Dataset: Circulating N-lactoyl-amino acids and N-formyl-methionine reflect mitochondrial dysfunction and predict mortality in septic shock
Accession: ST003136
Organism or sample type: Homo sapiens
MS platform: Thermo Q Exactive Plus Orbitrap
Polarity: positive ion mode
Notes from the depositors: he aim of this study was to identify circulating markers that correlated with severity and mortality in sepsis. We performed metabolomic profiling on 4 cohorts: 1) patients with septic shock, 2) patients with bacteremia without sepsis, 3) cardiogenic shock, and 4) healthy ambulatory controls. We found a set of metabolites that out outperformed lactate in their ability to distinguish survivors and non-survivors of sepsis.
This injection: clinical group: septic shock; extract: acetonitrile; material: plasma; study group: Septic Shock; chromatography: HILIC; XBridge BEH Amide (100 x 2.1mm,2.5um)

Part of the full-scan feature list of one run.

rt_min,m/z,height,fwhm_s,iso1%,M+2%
2.49,141.004,1.7e5,9,-,-
2.49,273.059,1.6e5,11,-,-
2.49,167.056,9.9e4,9,-,-
2.51,314.225,2.2e5,11,-,-
2.51,184.108,1.3e5,11,-,-
2.53,493.168,1.3e6,26,26,6
2.53,345.127,1.3e6,14,19,4
2.53,167.079,6.2e5,11,8,-
2.53,96.044,5.7e5,11,-,-
2.53,384.274,4.4e5,31,-,-
2.53,586.133,2.1e5,27,33,-
2.53,131.118,1.6e5,8,-,-
2.53,764.319,1.5e5,22,-,-
2.53,119.049,1.1e5,22,-,-
2.53,476.275,1.1e5,18,-,-
2.55,389.153,1.2e5,27,-,-
2.55,388.306,1.0e5,26,-,-
2.57,509.142,2.2e5,25,24,-
2.57,431.202,2.2e5,13,21,-
2.57,172.097,1.1e5,46,-,-
2.59,302.233,6.2e5,21,18,-
2.59,102.066,6.0e5,12,-,-
2.59,292.025,3.0e5,18,-,-
2.59,228.069,2.3e5,20,-,-
2.59,382.259,1.6e5,25,-,-
2.61,172.040,1.2e6,9,7,4
2.61,116.071,6.9e5,4,-,-
2.61,140.071,2.3e5,12,-,-
2.61,108.048,1.0e5,12,-,-
2.63,90.037,1.7e5,13,-,-
2.63,85.028,1.5e5,39,-,-
2.63,208.112,9.0e4,9,-,-
2.65,128.082,1.7e6,4,-,-
2.65,336.217,5.5e5,20,20,-
2.65,414.053,2.0e5,31,-,-
2.65,132.048,1.7e5,12,-,-
2.65,152.054,1.1e5,11,-,-
2.65,200.107,9.5e4,11,-,-
2.67,370.149,1.1e6,26,17,-
2.67,356.243,9.2e5,35,22,-
2.67,180.088,7.2e5,11,-,-
2.67,408.105,3.3e5,26,22,-
2.67,196.083,3.1e5,12,-,-
2.67,221.065,2.9e5,14,-,-
2.67,407.110,2.7e5,22,-,-
2.67,198.076,2.4e5,11,-,-
2.67,195.116,1.5e5,13,-,-
2.67,385.278,1.3e5,32,-,-
2.67,113.071,1.2e5,13,-,-
2.67,596.260,1.0e5,34,-,-
2.67,565.156,1.0e5,27,-,-
2.67,535.215,1.0e5,18,-,-
2.67,284.093,9.9e4,18,-,-
2.67,388.121,9.2e4,28,-,-
2.69,391.136,6.0e5,19,-,-
2.69,151.075,3.2e5,24,-,-
2.69,458.205,3.2e5,35,22,-
2.69,245.096,2.5e5,5,-,-
2.69,493.208,2.4e5,20,-,-
2.69,139.050,2.1e5,12,-,-
2.69,330.228,1.6e5,20,-,-
2.69,115.050,1.4e5,14,-,-
2.69,463.160,1.0e5,32,-,-
2.71,210.076,9.5e5,32,-,-
2.71,314.142,9.1e5,19,17,-
2.71,639.253,2.7e5,18,32,-
2.71,359.102,1.0e5,24,-,-
2.71,201.123,9.6e4,16,-,-
2.73,584.153,1.3e6,29,-,-
2.73,209.065,5.9e5,11,-,-
2.73,167.093,5.4e5,12,12,-
2.73,187.083,2.9e5,12,-,-
2.73,606.135,2.5e5,33,28,33
2.73,261.098,1.9e5,11,-,-
2.73,211.119,1.4e5,14,-,-
2.73,144.077,1.3e5,12,-,-
2.73,240.160,1.3e5,13,-,-
2.73,282.120,9.9e4,11,-,-
2.75,85.028,2.5e5,18,-,-
2.77,135.044,1.8e6,26,-,-
2.77,142.061,1.7e6,11,6,-
2.77,122.027,1.8e5,18,-,-
2.77,388.162,1.3e5,12,-,-
2.77,398.240,1.1e5,7,-,-
2.77,183.077,9.9e4,8,-,-
2.79,235.119,1.8e6,11,12,-
2.79,358.259,1.7e6,22,23,2
2.79,129.085,1.7e6,9,-,-
2.79,309.121,9.5e5,21,14,7
2.79,102.055,8.3e5,9,-,-
2.79,300.217,7.9e5,19,20,-
2.79,512.334,7.7e5,24,26,-
2.79,212.103,4.5e5,12,14,-
2.79,585.156,4.2e5,28,-,-
2.79,199.108,4.2e5,16,-,-
2.79,450.321,4.0e5,33,29,-
2.79,564.153,2.8e5,29,-,-
2.79,472.303,2.1e5,29,-,-
2.79,414.300,1.7e5,32,35,-
2.79,534.316,1.5e5,21,-,-
2.79,99.055,1.3e5,89,-,-
2.79,254.138,1.1e5,15,-,-
2.79,146.081,1.0e5,14,-,-
2.79,211.079,1.0e5,33,-,-
2.81,392.131,1.8e6,26,17,3
2.81,176.107,5.9e5,27,-,-
2.81,329.218,4.6e5,28,-,-
2.81,129.079,3.5e5,9,-,-
2.81,563.305,1.1e5,13,-,-
2.83,246.095,1.2e6,25,20,19
2.83,140.082,4.3e5,19,-,-
2.83,249.114,3.0e5,24,-,-
2.83,234.085,2.6e5,9,-,-
2.83,248.168,2.3e5,19,-,-
2.83,637.237,2.0e5,13,37,-
2.83,219.084,1.6e5,24,-,-
2.83,247.118,1.5e5,20,-,-
2.83,291.253,1.4e5,16,-,-
2.83,137.046,1.3e5,12,-,-
2.83,316.223,1.3e5,27,-,-
2.83,523.288,1.3e5,26,-,-
2.83,223.117,1.1e5,9,-,-
2.83,134.081,1.0e5,12,-,-
2.83,238.107,9.5e4,49,-,-
2.83,433.314,9.5e4,32,-,-
2.85,188.071,1.8e6,26,-,-
2.85,198.062,5.8e5,11,-,-
2.85,167.074,2.4e5,9,-,-
2.85,122.032,2.2e5,24,-,-
2.85,247.121,2.1e5,25,-,-
2.85,232.058,1.4e5,22,-,-
2.85,247.091,9.6e4,15,-,-
2.85,269.105,9.4e4,19,-,-
2.87,513.175,2.6e5,13,33,-
2.87,511.159,1.8e5,12,46,-
2.89,229.097,1.9e6,25,15,-
2.89,205.097,1.6e6,25,11,4
2.89,159.092,1.2e6,25,-,-
2.89,130.065,1.2e6,24,10,-
2.89,305.161,8.6e5,26,16,-
2.89,283.048,7.8e5,15,-,-
2.89,283.129,5.9e5,22,15,-
2.89,293.169,4.9e5,21,9,-
2.89,324.095,3.7e5,20,16,-
2.89,515.190,3.2e5,20,32,-
2.89,132.081,1.7e5,25,-,-
2.89,185.071,1.7e5,19,-,-
2.89,601.146,1.7e5,13,25,-
2.89,539.247,1.4e5,13,-,-
2.89,321.084,1.3e5,14,-,-
2.89,115.054,1.2e5,22,-,-
2.89,308.100,9.8e4,21,-,-
2.89,142.065,9.6e4,20,-,-
2.89,537.232,9.3e4,16,-,-
2.91,118.065,1.7e6,23,-,-
2.91,302.113,9.3e5,19,15,-
2.91,196.061,7.9e5,24,9,-
2.91,122.081,7.8e5,45,-,-
2.91,305.111,7.7e5,20,12,-
2.91,174.055,4.8e5,18,12,-
2.91,432.311,2.9e5,33,-,-
2.91,143.082,2.8e5,14,-,-
2.91,308.185,2.1e5,22,-,-
2.91,129.066,1.8e5,24,-,-
2.91,472.163,1.7e5,16,-,-
2.91,187.087,1.6e5,25,-,-
2.91,166.123,1.5e5,21,-,-
2.91,146.060,1.5e5,25,-,-
2.91,109.029,1.0e5,20,-,-
2.91,263.103,9.5e4,29,-,-
2.93,359.142,1.4e5,21,-,-
2.93,194.085,1.2e5,11,-,-
2.98,112.051,9.0e5,11,-,-
2.98,281.147,7.0e5,14,10,-
2.98,106.037,6.5e5,21,-,-
2.98,166.072,4.8e5,11,-,-
2.98,185.092,4.3e5,12,-,-
2.98,425.121,4.0e5,16,-,-
2.98,324.059,4.0e5,12,13,-
2.98,303.095,3.7e5,15,19,-
2.98,189.074,3.1e5,26,-,-
2.98,184.060,2.8e5,21,-,-
2.98,162.055,2.8e5,21,-,-
2.98,248.059,2.1e5,13,-,-
2.98,173.043,1.9e5,11,-,-
2.98,119.069,1.8e5,21,-,-
2.98,359.124,1.6e5,40,-,-
2.98,181.053,1.5e5,12,-,-
2.98,194.126,1.5e5,20,-,-
2.98,568.200,1.5e5,8,-,-
2.98,75.055,1.4e5,32,-,-
2.98,100.039,1.3e5,12,-,-
2.98,351.144,1.3e5,18,-,-
2.98,123.044,1.2e5,16,-,-
2.98,551.186,1.1e5,8,-,-
2.98,428.138,9.6e4,14,-,-
2.98,479.229,9.6e4,32,-,-
2.98,157.097,9.5e4,16,-,-
2.98,236.095,9.5e4,24,-,-
3.00,341.157,1.3e6,12,15,-
3.00,218.081,1.2e6,24,-,-
3.00,308.085,1.2e6,12,14,-
3.00,587.182,6.6e5,8,27,-
3.00,387.165,6.2e5,20,22,-
3.00,583.255,5.8e5,31,35,-
3.00,259.165,5.6e5,16,18,-
3.00,179.107,5.6e5,28,-,-
3.00,137.071,4.6e5,25,-,-
3.00,586.152,4.1e5,27,28,-
3.00,281.113,2.9e5,18,15,-
3.00,136.062,2.8e5,12,-,-
3.00,575.243,2.7e5,13,-,-
3.00,565.200,2.6e5,8,34,-
3.00,549.171,2.4e5,13,31,-
3.00,208.097,2.0e5,14,-,-
3.00,125.071,1.9e5,32,-,-
3.00,691.243,1.7e5,11,-,-
3.00,136.112,1.4e5,13,-,-
3.00,141.139,1.4e5,9,-,-
3.00,405.195,1.2e5,18,-,-
3.00,165.091,1.1e5,18,-,-
3.00,411.078,1.1e5,19,-,-
3.00,101.071,1.1e5,29,-,-
3.00,675.248,9.7e4,9,-,-
3.02,152.059,2.2e5,11,-,-
3.02,202.180,2.0e5,8,-,-
3.02,590.181,1.4e5,7,-,-
3.02,603.156,1.2e5,11,-,-
3.02,211.133,1.2e5,20,-,-
3.02,379.105,1.1e5,11,-,-
3.04,246.108,7.3e5,9,-,-
3.04,202.086,5.0e5,25,24,-
3.04,84.044,2.2e5,33,-,-
3.04,200.997,1.8e5,27,-,-
3.04,167.056,1.4e5,11,-,-
3.04,174.076,1.4e5,9,-,-
3.04,346.112,1.2e5,12,-,-
3.04,121.065,1.0e5,11,-,-
3.06,218.048,4.8e5,12,-,-
3.06,110.035,2.2e5,11,-,-
3.06,438.092,2.0e5,12,-,-
3.08,407.131,1.9e6,18,20,-
3.08,295.105,8.7e5,7,12,8
3.08,315.203,7.4e5,7,14,-
3.08,181.061,7.1e5,11,11,-
3.08,199.001,4.6e5,27,-,-
3.08,269.150,4.5e5,16,15,-
3.08,291.131,4.3e5,14,17,-
3.08,561.228,2.7e5,7,25,-
3.08,402.285,2.0e5,11,-,-
3.08,202.047,1.9e5,15,-,-
3.08,251.053,1.5e5,9,-,-
3.08,549.289,1.4e5,7,-,-
3.08,535.274,1.2e5,6,-,-
3.08,147.076,1.2e5,28,-,-
3.08,243.109,1.1e5,8,-,-
3.08,261.099,1.0e5,7,-,-
3.10,130.050,3.0e5,29,-,-
3.10,423.105,2.9e5,18,20,-
3.10,415.134,2.4e5,40,-,-
3.10,376.096,2.1e5,6,-,-
3.10,286.218,2.1e5,7,-,-
3.10,127.061,1.9e5,9,-,-
3.10,261.094,1.8e5,7,-,-
3.10,441.124,1.8e5,5,-,-
3.10,100.112,1.7e5,91,-,-
3.10,126.066,1.5e5,8,-,-
3.10,240.123,1.1e5,9,-,-
3.10,651.216,9.7e4,16,-,-
3.10,157.975,9.5e4,25,-,-
3.12,175.002,4.9e5,5,-,-
3.12,331.115,1.9e5,5,-,-
3.12,415.170,1.5e5,7,-,-
3.12,302.207,1.5e5,7,-,-
3.12,104.992,1.3e5,9,-,-
3.14,247.144,1.2e6,11,16,-
3.14,110.060,7.0e5,9,-,-
3.14,224.029,3.7e5,7,-,-
3.14,138.043,1.9e5,5,-,-
3.14,403.088,1.7e5,6,-,-
3.14,429.113,9.4e4,5,-,-
3.16,396.162,1.3e6,6,20,-
3.16,257.113,1.2e6,12,13,-
3.16,360.274,4.6e5,13,-,-
3.16,456.310,4.4e5,9,34,-
3.16,384.224,4.1e5,5,-,-
3.16,274.201,2.5e5,9,-,-
3.18,358.151,6.0e5,6,-,-
3.20,358.258,1.0e6,15,-,-
3.20,158.118,5.2e5,3,-,-
3.20,500.223,4.2e5,14,-,-
3.22,370.172,1.3e6,9,-,-
3.22,307.065,9.8e5,8,-,-
3.22,176.071,6.5e5,10,-,-
3.22,210.120,3.2e5,28,-,-
3.22,309.062,2.6e5,6,-,-
3.24,172.119,1.2e6,10,-,-
3.24,332.243,1.1e6,13,35,-
3.24,100.076,7.5e5,13,-,-
3.24,498.207,3.3e5,10,-,-
3.24,71.048,3.2e5,13,-,-
3.26,152.022,1.2e6,9,-,-
3.26,86.071,8.5e5,8,-,-
3.26,99.043,5.3e5,13,-,-
3.26,371.167,5.2e5,6,-,-
3.26,420.124,4.5e5,8,-,-
3.26,112.050,4.0e5,12,-,-
3.26,362.165,3.3e5,6,-,-
3.28,191.107,1.9e6,27,17,-
3.28,339.141,8.9e5,12,-,-
3.28,226.082,5.1e5,13,-,-
3.28,155.093,4.7e5,8,-,-
3.28,302.196,3.7e5,10,-,-
3.30,227.011,5.6e5,10,-,-
3.30,227.164,5.3e5,9,-,-
3.30,426.143,2.9e5,12,-,-
3.33,330.227,8.4e5,13,21,-
3.33,86.071,6.1e5,5,-,-
3.33,102.103,2.7e5,6,-,-
3.35,358.208,5.4e5,9,-,-
3.35,80.948,3.7e5,11,-,-
3.35,382.208,2.1e5,6,-,-
3.35,300.156,1.7e5,7,-,-
3.37,356.193,1.7e6,7,13,-
3.37,96.044,1.5e6,6,-,-
3.37,284.185,1.1e6,10,-,-
3.39,272.186,8.1e5,11,18,-
3.39,328.212,5.0e5,12,-,-
3.39,152.107,2.1e5,12,-,-
3.39,256.300,1.9e5,16,-,-
3.39,190.050,1.6e5,11,-,-
3.41,180.088,1.9e6,9,6,-
3.41,142.086,2.3e5,11,-,-
3.41,220.137,1.0e5,5,-,-
3.43,269.074,2.8e5,8,-,-
3.43,156.077,2.6e5,9,-,-
3.43,114.128,2.3e5,8,-,-
3.43,137.046,2.1e5,12,-,-
3.45,229.082,7.6e5,7,-,-
3.45,91.054,5.1e5,6,-,-
3.45,160.133,5.0e5,9,-,-
3.45,207.059,3.1e5,20,-,-
3.45,133.050,3.1e5,8,-,-
3.45,157.061,2.8e5,8,-,-
3.45,211.071,2.6e5,8,-,-
3.45,97.028,2.2e5,7,-,-
3.45,240.123,1.8e5,11,-,-
3.45,196.097,1.6e5,7,-,-
3.45,518.159,1.5e5,5,-,-
3.45,146.081,1.3e5,7,-,-
3.45,402.285,1.3e5,13,-,-
3.45,251.103,1.3e5,8,-,-
3.45,351.066,1.2e5,8,-,-
3.45,251.139,1.2e5,7,-,-
3.45,170.060,9.3e4,8,-,-
3.45,250.111,9.2e4,8,-,-
3.47,378.177,1.5e6,9,20,-
3.47,139.050,1.3e6,8,6,-
3.47,201.087,5.8e5,8,-,-
3.47,83.086,5.4e5,6,-,-
3.47,364.223,4.0e5,7,28,-
3.47,190.086,3.5e5,8,-,-
3.47,122.024,3.0e5,8,-,-
3.47,156.138,1.8e5,7,-,-
3.47,135.055,1.1e5,6,-,-
3.47,278.069,1.1e5,9,-,-
3.47,121.040,1.0e5,7,-,-
3.47,318.227,9.5e4,11,-,-
3.49,269.149,5.3e5,8,-,-
3.49,125.164,4.2e5,5,-,-
3.49,124.087,3.3e5,54,-,-
3.49,376.096,2.3e5,11,-,-
3.49,159.051,2.1e5,8,-,-
3.49,127.098,2.1e5,5,-,-
3.49,224.128,2.0e5,12,-,-
3.49,128.144,1.3e5,5,-,-
3.49,81.045,1.2e5,14,-,-
3.49,263.103,1.0e5,11,-,-
3.51,143.082,5.1e5,8,-,-
3.51,98.071,1.3e5,7,-,-
3.51,150.092,1.2e5,5,-,-
3.51,164.092,1.1e5,12,-,-
3.51,156.102,1.1e5,7,-,-
3.51,259.093,9.5e4,6,-,-
3.53,603.293,1.2e6,5,30,-
3.53,102.103,8.7e5,5,-,-
3.53,621.303,8.2e5,5,32,-
3.53,206.102,4.9e5,11,-,-
3.53,550.138,4.7e5,7,38,-
3.53,638.330,3.1e5,5,-,-
3.53,361.274,2.4e5,9,-,-
3.53,583.324,1.5e5,9,-,-
3.53,180.048,1.4e5,8,-,-
3.53,171.088,1.3e5,7,-,-
3.53,188.092,1.2e5,9,-,-
3.53,388.160,1.2e5,9,-,-
3.53,195.102,9.7e4,7,-,-
3.55,416.110,8.1e5,15,23,30
3.55,522.142,5.5e5,6,27,-
3.55,374.106,3.4e5,7,-,-
